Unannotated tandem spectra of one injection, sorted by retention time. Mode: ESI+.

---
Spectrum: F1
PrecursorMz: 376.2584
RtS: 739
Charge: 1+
msms:
- {x: 264.0443, height: 3}
- {x: 292.2589, height: 5}
- {x: 293.2475, height: 9}
- {x: 302.2490, height: 5}
- {x: 306.1875, height: 5}
- {x: 318.2378, height: 7}
- {x: 319.1150, height: 23}
- {x: 320.1263, height: 100}
- {x: 358.2937, height: 11}
- {x: 359.2540, height: 4}

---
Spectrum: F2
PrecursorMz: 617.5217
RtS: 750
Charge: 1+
msms:
- {x: 320.3148, height: 100}
- {x: 417.3528, height: 9}
- {x: 532.3369, height: 21}
- {x: 533.2809, height: 26}
- {x: 553.5307, height: 9}
- {x: 559.4570, height: 22}
- {x: 583.9040, height: 16}
- {x: 599.0222, height: 12}
- {x: 599.7971, height: 10}
- {x: 600.6207, height: 29}

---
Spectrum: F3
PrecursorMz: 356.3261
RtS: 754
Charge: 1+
msms:
- {x: 234.1921, height: 22}
- {x: 251.3066, height: 14}
- {x: 281.2560, height: 16}
- {x: 284.3414, height: 13}
- {x: 296.2262, height: 16}
- {x: 300.3269, height: 15}
- {x: 311.3827, height: 49}
- {x: 318.3041, height: 100}
- {x: 338.3040, height: 63}
- {x: 339.3040, height: 46}

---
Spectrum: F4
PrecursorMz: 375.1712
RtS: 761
msms:
- {x: 263.0465, height: 27}
- {x: 319.1089, height: 100}
- {x: 375.1717, height: 98}

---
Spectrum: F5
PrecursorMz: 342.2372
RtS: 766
msms:
- {x: 267.3169, height: 7}
- {x: 279.0605, height: 5}
- {x: 282.3135, height: 6}
- {x: 296.3087, height: 22}
- {x: 297.2408, height: 6}
- {x: 306.2678, height: 18}
- {x: 324.2005, height: 100}
- {x: 325.3443, height: 43}
- {x: 340.2243, height: 27}
- {x: 342.2392, height: 63}

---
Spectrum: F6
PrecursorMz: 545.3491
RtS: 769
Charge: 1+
msms:
- {x: 247.1667, height: 29}
- {x: 320.3477, height: 33}
- {x: 346.2496, height: 29}
- {x: 349.1414, height: 34}
- {x: 434.1812, height: 23}
- {x: 471.0342, height: 20}
- {x: 485.2809, height: 42}
- {x: 509.8596, height: 22}
- {x: 527.3205, height: 100}
- {x: 528.3663, height: 94}

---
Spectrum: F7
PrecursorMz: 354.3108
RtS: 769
msms:
- {x: 96.9307, height: 2}
- {x: 103.0751, height: 52}
- {x: 234.8902, height: 3}
- {x: 253.1266, height: 3}
- {x: 267.0008, height: 3}
- {x: 285.0085, height: 5}
- {x: 286.7111, height: 3}
- {x: 318.2397, height: 100}
- {x: 340.9649, height: 3}
- {x: 347.7000, height: 2}

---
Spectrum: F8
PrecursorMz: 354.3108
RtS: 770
msms:
- {x: 102.9925, height: 30}
- {x: 175.1756, height: 11}
- {x: 233.1787, height: 21}
- {x: 267.3373, height: 3}
- {x: 270.2122, height: 4}
- {x: 309.3271, height: 6}
- {x: 318.3167, height: 100}
- {x: 319.3572, height: 10}
- {x: 326.3681, height: 3}
- {x: 337.2558, height: 28}

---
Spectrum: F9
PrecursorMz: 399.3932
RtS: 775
msms:
- {x: 98.9836, height: 3}
- {x: 101.0957, height: 9}
- {x: 124.9996, height: 3}
- {x: 143.0101, height: 11}
- {x: 199.0728, height: 100}
- {x: 200.2009, height: 3}
- {x: 243.0995, height: 3}
- {x: 299.1611, height: 33}

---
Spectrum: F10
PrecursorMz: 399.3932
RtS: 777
msms:
- {x: 199.0533, height: 16}
- {x: 200.1548, height: 28}
- {x: 299.1712, height: 100}
- {x: 300.1822, height: 4}
- {x: 381.3680, height: 3}

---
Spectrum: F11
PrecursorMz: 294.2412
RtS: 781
msms:
- {x: 109.1008, height: 9}
- {x: 133.1013, height: 9}
- {x: 136.0754, height: 14}
- {x: 151.1115, height: 14}
- {x: 161.1325, height: 11}
- {x: 179.1428, height: 12}
- {x: 231.2106, height: 11}
- {x: 259.2054, height: 21}
- {x: 277.2160, height: 48}
- {x: 294.2404, height: 100}

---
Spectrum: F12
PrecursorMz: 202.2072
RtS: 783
msms:
- {x: 81.0129, height: 16}
- {x: 107.0479, height: 10}
- {x: 117.0726, height: 11}
- {x: 121.0121, height: 11}
- {x: 142.0725, height: 29}
- {x: 159.1273, height: 8}
- {x: 160.9850, height: 6}
- {x: 185.1393, height: 100}

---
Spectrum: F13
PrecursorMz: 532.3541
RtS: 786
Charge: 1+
msms:
- {x: 375.2419, height: 3}
- {x: 431.2256, height: 24}
- {x: 487.2575, height: 100}
- {x: 515.3499, height: 13}

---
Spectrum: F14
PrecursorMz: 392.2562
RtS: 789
msms:
- {x: 290.1830, height: 3}
- {x: 306.1809, height: 18}
- {x: 307.1839, height: 56}
- {x: 308.1864, height: 100}
- {x: 309.1704, height: 2}
- {x: 364.2495, height: 4}
- {x: 374.2429, height: 12}

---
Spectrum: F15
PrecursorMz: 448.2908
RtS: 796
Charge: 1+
msms:
- {x: 141.1743, height: 3}
- {x: 290.2717, height: 3}
- {x: 385.3060, height: 22}
- {x: 390.2653, height: 100}
- {x: 403.2762, height: 10}
- {x: 404.3094, height: 20}
- {x: 412.3537, height: 4}
- {x: 430.3478, height: 9}
- {x: 432.2719, height: 4}
- {x: 440.2996, height: 3}

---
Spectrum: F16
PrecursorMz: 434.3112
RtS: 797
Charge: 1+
msms:
- {x: 277.2268, height: 17}
- {x: 320.2187, height: 21}
- {x: 321.0737, height: 24}
- {x: 321.9660, height: 19}
- {x: 322.9803, height: 37}
- {x: 376.3383, height: 29}
- {x: 390.3651, height: 31}
- {x: 416.3621, height: 100}
- {x: 417.3558, height: 99}
- {x: 425.6870, height: 22}

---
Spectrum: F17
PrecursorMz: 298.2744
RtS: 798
msms:
- {x: 245.2027, height: 5}
- {x: 263.2603, height: 18}
- {x: 280.2859, height: 21}
- {x: 281.2679, height: 100}

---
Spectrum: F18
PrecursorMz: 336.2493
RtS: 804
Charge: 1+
msms:
- {x: 94.0259, height: 2}
- {x: 151.0970, height: 2}
- {x: 165.1124, height: 3}
- {x: 206.1149, height: 26}
- {x: 220.1306, height: 100}
- {x: 318.2386, height: 6}
- {x: 336.2504, height: 15}

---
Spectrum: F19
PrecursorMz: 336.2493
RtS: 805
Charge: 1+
msms:
- {x: 165.1191, height: 7}
- {x: 180.0698, height: 5}
- {x: 194.0353, height: 9}
- {x: 206.0390, height: 22}
- {x: 208.0560, height: 17}
- {x: 219.2728, height: 4}
- {x: 220.1678, height: 100}
- {x: 291.3544, height: 6}
- {x: 318.2535, height: 75}
- {x: 319.2922, height: 9}

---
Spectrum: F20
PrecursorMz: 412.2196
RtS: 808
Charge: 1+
msms:
- {x: 257.0893, height: 3}
- {x: 313.1521, height: 19}
- {x: 328.1630, height: 2}
- {x: 355.1499, height: 100}
- {x: 356.1576, height: 76}
- {x: 369.2149, height: 4}
- {x: 412.2199, height: 71}

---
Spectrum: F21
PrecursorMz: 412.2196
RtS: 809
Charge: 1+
msms:
- {x: 313.2502, height: 9}
- {x: 355.2011, height: 40}
- {x: 356.2361, height: 100}
- {x: 357.2307, height: 12}
- {x: 367.3507, height: 2}
- {x: 369.3109, height: 12}
- {x: 394.1216, height: 4}
- {x: 395.4787, height: 3}

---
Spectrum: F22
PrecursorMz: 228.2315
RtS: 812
msms:
- {x: 59.9833, height: 10}
- {x: 100.1255, height: 10}
- {x: 125.0866, height: 6}
- {x: 142.1636, height: 14}
- {x: 169.0981, height: 27}
- {x: 182.1868, height: 31}
- {x: 186.1739, height: 33}
- {x: 188.0717, height: 9}
- {x: 210.1761, height: 100}
- {x: 211.2586, height: 14}

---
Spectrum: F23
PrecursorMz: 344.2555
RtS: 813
msms:
- {x: 202.0872, height: 5}
- {x: 280.2969, height: 16}
- {x: 281.2611, height: 100}
- {x: 284.1833, height: 13}
- {x: 299.1606, height: 10}
- {x: 300.0534, height: 5}
- {x: 313.2119, height: 6}
- {x: 316.2502, height: 8}
- {x: 326.3348, height: 42}
- {x: 327.2957, height: 39}

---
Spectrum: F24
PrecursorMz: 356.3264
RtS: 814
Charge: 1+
msms:
- {x: 173.1727, height: 29}
- {x: 241.0171, height: 25}
- {x: 277.3012, height: 25}
- {x: 318.2385, height: 100}

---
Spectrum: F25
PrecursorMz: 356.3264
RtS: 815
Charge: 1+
msms:
- {x: 234.2305, height: 12}
- {x: 271.0063, height: 10}
- {x: 284.2653, height: 29}
- {x: 296.1404, height: 19}
- {x: 298.2901, height: 17}
- {x: 311.2812, height: 10}
- {x: 318.3480, height: 46}
- {x: 320.3687, height: 29}
- {x: 338.3235, height: 100}
- {x: 339.2833, height: 13}

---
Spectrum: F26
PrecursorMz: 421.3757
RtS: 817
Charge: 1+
msms:
- {x: 146.9814, height: 10}
- {x: 221.0548, height: 4}
- {x: 262.0673, height: 3}
- {x: 318.2089, height: 3}
- {x: 321.1432, height: 18}
- {x: 364.2187, height: 3}
- {x: 375.2296, height: 8}
- {x: 376.2592, height: 100}
- {x: 382.2321, height: 2}
- {x: 403.2218, height: 4}

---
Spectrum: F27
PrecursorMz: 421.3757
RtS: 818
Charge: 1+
msms:
- {x: 222.1507, height: 82}
- {x: 321.2186, height: 4}
- {x: 336.3130, height: 9}
- {x: 343.2250, height: 7}
- {x: 361.3286, height: 5}
- {x: 363.3290, height: 3}
- {x: 376.2921, height: 100}
- {x: 403.3787, height: 53}
- {x: 404.3797, height: 7}
- {x: 412.9539, height: 3}

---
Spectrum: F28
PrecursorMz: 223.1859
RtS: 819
msms:
- {x: 123.0302, height: 17}
- {x: 148.9801, height: 23}
- {x: 151.1631, height: 8}
- {x: 163.1185, height: 7}
- {x: 166.9751, height: 7}
- {x: 177.1821, height: 20}
- {x: 195.0849, height: 14}
- {x: 205.1474, height: 100}
- {x: 206.1918, height: 14}
- {x: 207.1192, height: 15}

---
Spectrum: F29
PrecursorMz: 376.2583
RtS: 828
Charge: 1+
msms:
- {x: 292.3024, height: 9}
- {x: 293.1926, height: 15}
- {x: 303.1232, height: 6}
- {x: 318.3495, height: 29}
- {x: 320.1659, height: 20}
- {x: 321.1505, height: 6}
- {x: 340.2636, height: 17}
- {x: 358.3204, height: 32}
- {x: 359.3984, height: 25}
- {x: 376.2564, height: 100}

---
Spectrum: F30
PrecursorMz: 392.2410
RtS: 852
msms:
- {x: 289.1782, height: 3}
- {x: 290.1817, height: 7}
- {x: 306.1804, height: 9}
- {x: 307.1843, height: 30}
- {x: 308.1948, height: 75}
- {x: 309.1715, height: 2}
- {x: 374.2431, height: 37}
- {x: 392.2457, height: 100}

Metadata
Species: Homo sapiens
Mass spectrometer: LTQ Orbitrap Velos
Time: 12 hours
Method: lipidomics, positive mode
Material: Calu-3 2B4 cells
Treatment: MERS-CoV delta4b mutant infection
Title: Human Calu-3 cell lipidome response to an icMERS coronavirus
